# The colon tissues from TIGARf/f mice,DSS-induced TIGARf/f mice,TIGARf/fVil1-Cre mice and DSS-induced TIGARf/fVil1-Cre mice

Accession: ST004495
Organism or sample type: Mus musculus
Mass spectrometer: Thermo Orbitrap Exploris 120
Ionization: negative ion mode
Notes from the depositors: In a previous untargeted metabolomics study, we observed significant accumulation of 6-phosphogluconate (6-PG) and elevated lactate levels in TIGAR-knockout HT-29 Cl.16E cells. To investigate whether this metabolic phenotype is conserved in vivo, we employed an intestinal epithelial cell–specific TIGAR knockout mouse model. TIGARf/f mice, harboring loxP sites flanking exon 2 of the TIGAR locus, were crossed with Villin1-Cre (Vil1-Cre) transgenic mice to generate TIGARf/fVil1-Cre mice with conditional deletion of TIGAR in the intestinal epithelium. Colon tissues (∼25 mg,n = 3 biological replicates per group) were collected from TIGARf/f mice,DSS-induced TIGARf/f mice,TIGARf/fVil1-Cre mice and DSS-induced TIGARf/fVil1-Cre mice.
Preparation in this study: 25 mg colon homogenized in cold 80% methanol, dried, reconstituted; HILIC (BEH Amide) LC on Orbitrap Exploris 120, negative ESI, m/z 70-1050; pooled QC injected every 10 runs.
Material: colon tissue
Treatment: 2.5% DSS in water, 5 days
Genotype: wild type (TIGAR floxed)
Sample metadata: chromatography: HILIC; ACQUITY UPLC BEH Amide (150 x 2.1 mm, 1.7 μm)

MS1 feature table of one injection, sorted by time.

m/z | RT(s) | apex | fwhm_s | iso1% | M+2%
460.3093 | 83 | 4.2e5 | 1 | - | -
765.5072 | 83 | 4.2e5 | 5 | - | -
85.7249 | 83 | 4.1e5 | 2 | - | -
334.2070 | 83 | 4.0e5 | 1 | - | -
253.1082 | 83 | 4.0e5 | 1 | - | -
249.0322 | 83 | 3.7e5 | 1 | - | -
381.3369 | 83 | 3.1e5 | 1 | - | -
261.1860 | 83 | 2.9e5 | 1 | - | -
165.0306 | 83 | 2.6e5 | 4 | - | -
902.4762 | 83 | 2.3e5 | 3 | 82 | -
765.4699 | 83 | 2.0e5 | 1 | - | -
85.8364 | 83 | 1.9e5 | 1 | - | -
133.0506 | 83 | 1.9e5 | 1 | - | -
251.1654 | 83 | 1.9e5 | 2 | - | -
283.2276 | 83 | 1.9e5 | 3 | - | -
298.1451 | 83 | 1.3e5 | 11 | - | -
353.1992 | 83 | 1.3e5 | 23 | - | -
743.4861 | 83 | 1.1e6 | 1 | 49 | -
851.5053 | 83 | 9.6e5 | 2 | 46 | -
361.1991 | 83 | 8.6e5 | 1 | - | -
709.5027 | 83 | 7.5e5 | 1 | 50 | -
203.0816 | 83 | 6.0e5 | 3 | - | -
670.5048 | 83 | 4.8e5 | 1 | - | -
853.5190 | 83 | 4.7e5 | 1 | - | -
567.3664 | 83 | 4.1e5 | 1 | - | -
233.0966 | 83 | 3.9e5 | 1 | - | -
180.0314 | 83 | 3.3e5 | 1 | - | -
434.2960 | 83 | 3.1e5 | 1 | - | -
340.2019 | 83 | 3.0e5 | 14 | - | -
257.2123 | 83 | 2.2e5 | 2 | - | -
741.4708 | 83 | 2.1e5 | 1 | - | -
199.1340 | 83 | 1.9e5 | 3 | - | -
301.1445 | 83 | 1.7e5 | 2 | - | -
257.1395 | 83 | 4.8e5 | 3 | - | -
311.2229 | 83 | 4.1e5 | 2 | - | -
335.2228 | 83 | 3.9e5 | 2 | - | -
518.3228 | 83 | 3.9e5 | 1 | - | -
313.1810 | 83 | 3.7e5 | 1 | - | -
267.1966 | 83 | 3.4e5 | 5 | - | -
406.2629 | 83 | 3.2e5 | 1 | - | -
776.5226 | 83 | 3.2e5 | 1 | 40 | -
225.1496 | 83 | 2.7e5 | 3 | - | -
255.1965 | 83 | 2.5e5 | 2 | - | -
355.3211 | 83 | 2.3e5 | 1 | - | -
800.5228 | 83 | 2.3e5 | 1 | - | -
397.2222 | 83 | 2.2e5 | 22 | - | -
185.1183 | 83 | 2.0e5 | 2 | - | -
344.2072 | 83 | 2.0e5 | 1 | - | -
353.3056 | 83 | 1.7e5 | 1 | - | -
531.3220 | 83 | 1.5e5 | 2 | - | -
359.2224 | 83 | 1.5e5 | 4 | - | -
533.3479 | 83 | 1.4e5 | 1 | - | -
835.5098 | 83 | 1.4e5 | 1 | - | -
149.0609 | 84 | 6.3e5 | 2 | - | -
774.5041 | 84 | 4.9e5 | 1 | - | -
311.1505 | 84 | 4.8e5 | 1 | - | -
327.2905 | 84 | 4.7e5 | 1 | - | -
790.5084 | 84 | 4.5e5 | 5 | - | -
750.5053 | 84 | 4.1e5 | 1 | - | -
80.9652 | 84 | 3.2e5 | 3 | - | -
321.2201 | 84 | 3.2e5 | 1 | - | -
99.0088 | 84 | 2.7e5 | 1 | - | -
804.5173 | 84 | 2.6e5 | 2 | - | -
766.5096 | 84 | 2.2e5 | 5 | - | -
332.1739 | 84 | 1.8e5 | 3 | - | -
285.1345 | 84 | 1.8e5 | 2 | - | -
265.1808 | 84 | 1.5e5 | 2 | - | -
285.2434 | 84 | 1.3e5 | 1 | - | -
347.2587 | 84 | 9.7e5 | 1 | 21 | -
764.5517 | 84 | 7.6e5 | 1 | 41 | -
277.1441 | 84 | 7.0e5 | 2 | 15 | -
313.2385 | 84 | 6.6e5 | 2 | 22 | -
153.9816 | 84 | 6.0e5 | 5 | - | -
361.2383 | 84 | 4.0e5 | 1 | - | -
429.3008 | 84 | 4.0e5 | 1 | - | -
547.3277 | 84 | 3.8e5 | 1 | - | -
321.2435 | 84 | 3.5e5 | 2 | - | -
804.3603 | 84 | 3.4e5 | 1 | 63 | -
253.1809 | 84 | 2.7e5 | 2 | - | -
243.1966 | 84 | 2.4e5 | 2 | - | -
323.2595 | 84 | 2.3e5 | 1 | - | -
483.3115 | 84 | 2.0e5 | 2 | - | -
263.1653 | 84 | 1.9e5 | 3 | - | -
327.2544 | 84 | 1.9e5 | 1 | - | -
373.2592 | 84 | 1.9e5 | 1 | - | -
780.5187 | 84 | 1.7e5 | 1 | - | -
325.2750 | 84 | 1.5e5 | 1 | - | -
381.2619 | 84 | 1.4e5 | 2 | - | -
317.2125 | 84 | 1.3e5 | 1 | - | -
807.5182 | 84 | 9.5e5 | 2 | 51 | 26
190.0509 | 84 | 8.9e5 | 2 | - | -
81.8361 | 84 | 3.6e5 | 1 | - | -
407.2436 | 84 | 3.5e5 | 1 | - | -
760.5199 | 84 | 3.0e5 | 1 | 61 | -
883.5342 | 84 | 2.1e5 | 1 | - | -
697.3922 | 84 | 2.0e5 | 1 | - | -
567.2836 | 84 | 1.8e5 | 1 | - | -
159.0564 | 84 | 1.7e5 | 1 | - | -
571.3517 | 84 | 1.6e5 | 1 | - | -
855.5213 | 84 | 1.5e5 | 2 | - | -
783.5177 | 84 | 6.1e5 | 2 | 45 | -
722.5039 | 84 | 5.2e5 | 2 | 50 | -
423.2384 | 84 | 3.6e5 | 1 | - | -
219.0775 | 84 | 1.9e5 | 4 | - | -
977.2143 | 84 | 1.3e5 | 1 | - | -
274.0833 | 85 | 5.2e5 | 1 | - | -
391.1526 | 85 | 2.8e5 | 3 | 22 | -
116.0354 | 85 | 2.2e5 | 1 | - | -
109.0408 | 85 | 1.8e5 | 1 | - | -
117.0192 | 85 | 1.8e5 | 1 | - | -
460.1564 | 85 | 1.7e5 | 4 | - | -
358.1629 | 85 | 1.5e5 | 2 | - | -
335.1477 | 85 | 1.5e5 | 6 | - | -
473.1568 | 85 | 1.4e5 | 2 | - | -
72.9931 | 85 | 1.3e5 | 12 | - | -
305.0231 | 85 | 1.1e6 | 3 | 9 | -
457.1819 | 85 | 1.1e6 | 2 | 23 | -
223.0200 | 85 | 7.2e5 | 6 | - | -
539.1854 | 85 | 4.3e5 | 2 | 24 | -
381.0087 | 85 | 3.5e5 | 5 | - | -
469.0291 | 85 | 3.1e5 | 2 | - | -
463.0120 | 85 | 2.1e5 | 3 | - | -
621.1886 | 85 | 2.1e5 | 2 | - | -
609.3409 | 85 | 1.9e5 | 2 | - | -
307.9977 | 85 | 1.7e5 | 7 | - | -
551.0320 | 85 | 1.5e5 | 2 | - | -
283.0285 | 85 | 1.4e5 | 6 | - | -
555.1583 | 85 | 1.4e5 | 2 | - | -
387.0257 | 85 | 7.0e5 | 2 | 12 | -
299.0061 | 85 | 6.4e5 | 6 | 11 | -
95.0251 | 85 | 5.8e5 | 1 | - | -
174.0232 | 85 | 2.4e5 | 3 | - | -
225.9945 | 85 | 2.1e5 | 7 | - | -
451.1646 | 85 | 1.8e5 | 2 | - | -
402.9995 | 85 | 1.5e5 | 6 | - | -
485.0023 | 85 | 1.3e5 | 2 | - | -
297.1344 | 86 | 3.8e5 | 2 | - | -
256.0286 | 86 | 3.4e5 | 4 | - | -
189.0669 | 86 | 2.7e5 | 2 | - | -
259.1088 | 86 | 2.2e5 | 1 | - | -
390.0001 | 86 | 1.5e5 | 4 | - | -
612.3176 | 86 | 3.0e5 | 4 | 36 | -
427.1970 | 86 | 2.0e5 | 2 | - | -
220.1467 | 86 | 6.9e5 | 4 | - | -
119.9470 | 86 | 4.7e5 | 5 | - | -
119.0170 | 86 | 4.1e5 | 44 | - | -
172.9579 | 86 | 3.8e5 | 2 | - | -
356.1708 | 86 | 3.0e5 | 3 | 22 | -
351.1332 | 86 | 2.9e5 | 5 | - | -
154.9474 | 86 | 2.8e5 | 2 | - | -
116.9725 | 86 | 2.6e5 | 5 | - | -
232.9247 | 86 | 2.4e5 | 2 | - | -
249.0189 | 86 | 1.9e5 | 3 | - | -
170.8333 | 86 | 1.9e5 | 7 | - | -
336.9099 | 86 | 1.9e5 | 2 | - | -
254.9609 | 86 | 1.9e5 | 2 | - | -
314.9278 | 86 | 1.8e5 | 1 | - | -
110.9580 | 86 | 1.8e5 | 2 | - | -
394.1265 | 86 | 1.8e5 | 3 | - | -
276.9433 | 86 | 1.7e5 | 2 | - | -
358.9457 | 86 | 1.7e5 | 3 | - | -
118.9809 | 86 | 1.6e5 | 3 | - | -
185.0356 | 86 | 1.4e5 | 5 | - | -
338.1223 | 86 | 1.3e5 | 2 | - | -
180.0163 | 87 | 9.0e5 | 4 | 6 | 6
232.0251 | 87 | 4.7e5 | 11 | 12 | -
229.0618 | 87 | 2.6e5 | 3 | - | -
488.2357 | 87 | 1.3e5 | 1 | - | -
110.9758 | 87 | 5.8e5 | 3 | - | -
182.0459 | 87 | 2.5e5 | 3 | - | -
425.2550 | 87 | 1.8e5 | 2 | - | -
225.1107 | 88 | 2.3e5 | 3 | - | -
187.0513 | 88 | 1.5e5 | 5 | - | -
242.0700 | 88 | 1.3e5 | 3 | - | -
326.0507 | 88 | 6.1e5 | 3 | 14 | -
114.0197 | 88 | 1.8e5 | 2 | - | -
487.0820 | 88 | 1.4e5 | 2 | - | -
298.0237 | 88 | 1.3e5 | 3 | - | -
405.0788 | 88 | 4.4e5 | 2 | 17 | -
299.0317 | 88 | 1.8e5 | 3 | - | -
505.1351 | 88 | 1.3e5 | 2 | - | -
71.0139 | 89 | 3.0e5 | 9 | - | -
115.0401 | 89 | 5.0e5 | 4 | - | -
97.0295 | 89 | 4.9e5 | 3 | - | -
598.4185 | 89 | 3.1e5 | 4 | 44 | -
313.2384 | 89 | 1.6e5 | 6 | - | -
87.0087 | 89 | 1.1e6 | 4 | - | -
133.0507 | 89 | 1.5e5 | 3 | - | -
279.1966 | 90 | 3.3e5 | 3 | 18 | -
137.0245 | 90 | 2.0e5 | 4 | - | -
239.0310 | 90 | 1.6e5 | 3 | - | -
595.4440 | 90 | 1.5e5 | 3 | 33 | -
175.0513 | 90 | 3.7e5 | 3 | - | -
217.8782 | 90 | 5.4e5 | 8 | - | -
219.8753 | 90 | 2.0e5 | 7 | - | -
200.0135 | 90 | 1.5e5 | 3 | - | -
688.7791 | 91 | 3.2e5 | 4 | - | -
240.9248 | 91 | 3.1e5 | 4 | - | -
201.9061 | 91 | 2.3e5 | 5 | - | -
106.9185 | 91 | 1.7e5 | 3 | - | -
927.7375 | 91 | 1.3e5 | 3 | - | -
502.8500 | 91 | 7.4e5 | 4 | - | -
587.8278 | 91 | 7.0e5 | 4 | - | -
316.9211 | 91 | 6.4e5 | 3 | - | -
152.9114 | 91 | 6.0e5 | 3 | - | -
571.8540 | 91 | 6.0e5 | 3 | - | -
672.8055 | 91 | 5.5e5 | 3 | - | -
656.8314 | 91 | 3.4e5 | 3 | - | -
757.7826 | 91 | 3.4e5 | 3 | - | -
518.8240 | 91 | 3.3e5 | 4 | - | -
224.8711 | 91 | 2.9e5 | 3 | - | -
741.8089 | 91 | 2.2e5 | 3 | - | -
199.9018 | 91 | 2.0e5 | 4 | - | -
162.9399 | 91 | 1.9e5 | 4 | - | -
247.8991 | 91 | 1.7e5 | 4 | - | -
241.9226 | 91 | 1.6e5 | 3 | - | -
565.8370 | 91 | 1.4e5 | 3 | - | -
666.7882 | 91 | 1.3e5 | 3 | - | -
115.9207 | 91 | 1.3e5 | 4 | - | -
242.9203 | 91 | 1.3e5 | 3 | - | -
874.7075 | 91 | 1.3e5 | 3 | - | -
486.8760 | 91 | 8.3e5 | 3 | - | -
417.8722 | 91 | 6.4e5 | 4 | - | -
161.9136 | 91 | 5.4e5 | 3 | - | -
197.9064 | 91 | 4.4e5 | 4 | - | -
603.8017 | 91 | 3.3e5 | 3 | - | -
222.8742 | 91 | 3.0e5 | 3 | - | -
240.9021 | 91 | 2.9e5 | 4 | - | -
773.7567 | 91 | 2.8e5 | 3 | - | -
858.7342 | 91 | 1.7e5 | 4 | - | -
627.4994 | 91 | 1.6e5 | 3 | 34 | -
226.8694 | 91 | 1.5e5 | 3 | - | -
789.7308 | 91 | 1.3e5 | 3 | - | -
148.9702 | 91 | 1.3e5 | 5 | - | -
704.7530 | 91 | 1.3e5 | 3 | - | -
496.8329 | 91 | 1.3e5 | 3 | - | -
332.8951 | 92 | 1.8e5 | 4 | - | -
480.8591 | 92 | 1.7e5 | 3 | - | -
206.9746 | 92 | 1.5e5 | 4 | - | -
842.7603 | 92 | 2.0e5 | 4 | - | -
211.9532 | 92 | 1.6e5 | 4 | - | -
433.8461 | 92 | 1.6e5 | 4 | - | -
212.0751 | 92 | 1.3e5 | 50 | - | -
156.9635 | 92 | 2.2e5 | 3 | - | -
375.2898 | 92 | 1.9e5 | 7 | - | -
151.0262 | 92 | 1.9e5 | 4 | - | -
817.5024 | 92 | 1.6e5 | 7 | 45 | -
193.0367 | 93 | 4.6e5 | 4 | - | -
134.8947 | 93 | 2.7e5 | 5 | - | -
269.2122 | 93 | 2.0e5 | 8 | - | -
433.3451 | 94 | 2.8e5 | 3 | 27 | -
205.0618 | 94 | 2.3e5 | 4 | - | -
231.0411 | 94 | 4.1e5 | 20 | - | -
129.0921 | 94 | 2.9e5 | 3 | - | -
348.2750 | 95 | 9.4e5 | 5 | 22 | -
201.1132 | 95 | 3.1e5 | 4 | - | -
289.0830 | 95 | 2.9e5 | 4 | - | -
171.0121 | 95 | 6.2e5 | 3 | 9 | -
771.5171 | 95 | 2.3e5 | 8 | - | -
165.0054 | 95 | 1.3e5 | 3 | - | -
199.1339 | 95 | 1.3e5 | 6 | - | -
773.5326 | 95 | 1.3e5 | 10 | - | -
163.0612 | 96 | 1.5e5 | 12 | - | -
285.2072 | 96 | 2.0e5 | 7 | - | -
255.1238 | 96 | 1.8e5 | 9 | - | -
125.0972 | 96 | 1.6e5 | 4 | - | -
153.9816 | 96 | 1.5e5 | 4 | - | -
173.0356 | 96 | 1.5e5 | 15 | - | -
557.4575 | 96 | 1.4e5 | 13 | - | -
267.1966 | 97 | 2.0e5 | 4 | 21 | -
265.1809 | 97 | 1.7e5 | 4 | - | -
333.2072 | 97 | 6.1e5 | 4 | 23 | -
785.1721 | 97 | 2.7e5 | 7 | 49 | -
415.2100 | 97 | 2.2e5 | 3 | 26 | -
112.9856 | 97 | 4.7e5 | 14 | - | -
315.1967 | 97 | 4.0e5 | 4 | 21 | -
469.0290 | 97 | 2.0e5 | 19 | - | -
188.0352 | 98 | 1.5e5 | 16 | - | -
225.1107 | 98 | 1.4e5 | 18 | - | -
297.1344 | 98 | 6.3e5 | 5 | - | -
223.0200 | 98 | 5.4e5 | 37 | - | -
283.1187 | 98 | 4.3e5 | 16 | 20 | -
204.0778 | 98 | 3.9e5 | 9 | 11 | -
387.0256 | 98 | 4.5e5 | 31 | 13 | -
269.1312 | 98 | 3.2e5 | 2 | - | -
189.0669 | 99 | 1.1e6 | 3 | 11 | -
228.0449 | 99 | 2.2e5 | 3 | - | -
745.5024 | 99 | 2.8e5 | 8 | 49 | -
789.5071 | 99 | 1.6e5 | 13 | - | -
431.1068 | 99 | 1.4e5 | 5 | - | -
171.0564 | 99 | 9.4e5 | 4 | 12 | -
305.0231 | 99 | 7.3e5 | 35 | 13 | -
185.0356 | 99 | 2.4e5 | 9 | - | -
313.2384 | 99 | 1.7e5 | 3 | - | -
187.0513 | 99 | 1.6e5 | 7 | - | -
211.0360 | 99 | 6.4e5 | 5 | 9 | -
390.0001 | 99 | 1.4e5 | 31 | - | -
85.0043 | 100 | 9.7e5 | 1 | - | -
747.5180 | 100 | 4.8e5 | 8 | 49 | 15
246.0408 | 100 | 2.1e5 | 5 | - | -
539.1851 | 100 | 1.5e5 | 2 | - | -
451.1642 | 100 | 1.3e5 | 2 | - | -
378.1529 | 100 | 6.8e5 | 2 | 20 | -
457.1818 | 100 | 3.9e5 | 2 | 22 | -
220.1467 | 100 | 2.5e5 | 2 | - | -
351.1332 | 100 | 1.6e5 | 2 | - | -
236.9920 | 101 | 1.7e5 | 35 | - | -
336.0838 | 101 | 6.7e5 | 7 | 19 | -
353.2303 | 101 | 1.8e5 | 6 | - | -
315.2541 | 101 | 1.3e5 | 10 | - | -
271.2279 | 101 | 8.9e5 | 5 | 18 | -
205.0618 | 101 | 2.1e5 | 10 | - | -
373.1013 | 101 | 4.0e5 | 5 | 19 | -
206.0108 | 101 | 2.7e5 | 7 | - | -
376.0757 | 101 | 2.3e5 | 5 | 17 | -
323.0762 | 101 | 1.7e5 | 2 | - | -
299.2592 | 102 | 2.2e5 | 3 | - | -
354.0938 | 102 | 1.3e5 | 4 | - | -
351.2171 | 103 | 3.2e5 | 3 | 22 | -
333.2072 | 103 | 6.0e5 | 3 | - | -
229.0619 | 103 | 3.2e5 | 7 | - | -
241.1810 | 103 | 2.7e5 | 8 | - | -
453.3007 | 103 | 1.5e5 | 9 | 35 | -
265.1810 | 104 | 1.4e5 | 2 | - | -
115.0765 | 104 | 7.8e5 | 2 | 7 | -
197.0795 | 104 | 2.8e5 | 2 | - | -
185.1183 | 106 | 2.1e5 | 3 | - | -
215.1652 | 106 | 1.3e5 | 4 | - | -
187.0975 | 107 | 2.8e5 | 2 | - | -
111.0816 | 107 | 2.0e5 | 2 | - | -
435.3589 | 107 | 1.3e5 | 45 | - | -
201.9430 | 107 | 6.9e5 | 67 | - | -
184.9277 | 107 | 2.3e5 | 3 | - | -
221.0061 | 107 | 2.1e5 | 3 | - | -
157.9532 | 107 | 2.1e5 | 11 | - | -
271.2279 | 107 | 5.9e5 | 2 | 18 | -
351.2171 | 107 | 2.9e5 | 2 | - | -
305.0780 | 108 | 7.1e5 | 12 | 20 | -
86.0247 | 108 | 6.4e5 | 5 | - | -
228.0779 | 109 | 2.0e5 | 10 | - | -
189.0342 | 109 | 1.7e5 | 7 | - | -
101.0608 | 109 | 2.9e5 | 58 | - | -
86.0247 | 109 | 9.2e5 | 1 | - | -
297.1345 | 109 | 2.8e5 | 3 | - | -
517.2863 | 110 | 1.4e5 | 5 | - | -
239.1653 | 111 | 4.9e5 | 8 | 17 | -
243.1965 | 112 | 1.5e5 | 3 | - | -
160.0615 | 112 | 4.4e5 | 9 | - | -
348.2750 | 112 | 3.7e5 | 3 | - | -
736.5194 | 112 | 3.3e5 | 4 | 47 | 18
233.0931 | 113 | 4.3e5 | 6 | 14 | -
253.1445 | 113 | 1.1e6 | 4 | 16 | -
335.1477 | 113 | 2.8e5 | 4 | - | -
119.9470 | 113 | 4.3e5 | 5 | - | -
259.0952 | 114 | 3.2e5 | 3 | 13 | -
270.2074 | 114 | 2.0e5 | 2 | - | -
171.1027 | 114 | 9.3e5 | 3 | 10 | -
414.2129 | 114 | 4.1e5 | 4 | 28 | -
457.3324 | 114 | 1.5e5 | 3 | - | -
787.5106 | 114 | 1.5e5 | 18 | - | -
561.3126 | 115 | 2.2e5 | 5 | 31 | -
211.0361 | 115 | 1.3e5 | 3 | - | -
455.3163 | 116 | 2.3e5 | 7 | - | -
675.1330 | 116 | 1.8e5 | 7 | - | -
102.0098 | 116 | 1.3e5 | 26 | - | -
125.0357 | 116 | 4.3e5 | 7 | - | -
167.9794 | 117 | 4.3e5 | 3 | - | -
130.0227 | 118 | 2.1e5 | 4 | - | -
99.0088 | 118 | 3.1e5 | 5 | - | -
112.9856 | 118 | 5.1e5 | 11 | - | -
119.9470 | 118 | 4.5e5 | 9 | - | -
85.0295 | 118 | 4.0e5 | 5 | - | -
263.9683 | 118 | 2.2e5 | 4 | - | -
207.0510 | 119 | 9.7e5 | 4 | - | -
147.0299 | 119 | 7.0e5 | 5 | 7 | -
183.0066 | 119 | 3.2e5 | 4 | - | -
262.9707 | 119 | 1.8e5 | 4 | - | -
149.9867 | 119 | 6.8e5 | 3 | - | -
101.0244 | 120 | 6.1e5 | 1 | - | -
122.9758 | 120 | 2.9e5 | 3 | - | -
605.3389 | 120 | 2.5e5 | 5 | 35 | -
379.2485 | 120 | 2.0e5 | 3 | 25 | -
398.9815 | 120 | 1.5e5 | 36 | - | -
457.3323 | 120 | 1.3e5 | 6 | - | -
206.0107 | 120 | 1.3e5 | 3 | - | -
71.0138 | 121 | 7.2e5 | 2 | - | -
101.0244 | 121 | 1.1e6 | 2 | - | -
89.0244 | 121 | 5.2e5 | 5 | - | -
83.0138 | 121 | 4.0e5 | 4 | - | -
119.0350 | 121 | 1.9e5 | 4 | - | -
245.0568 | 121 | 3.1e5 | 7 | 17 | -
79.9573 | 121 | 2.2e5 | 1 | - | -
210.9309 | 122 | 1.5e5 | 20 | - | -
786.5076 | 122 | 2.5e5 | 26 | - | -
239.1653 | 123 | 2.5e5 | 5 | - | -
762.5073 | 123 | 2.1e5 | 24 | 56 | -
213.1496 | 123 | 3.7e5 | 5 | 15 | -
79.9573 | 124 | 9.0e5 | 2 | - | -
649.3653 | 125 | 2.2e5 | 6 | - | -
119.9703 | 126 | 2.6e5 | 4 | - | -
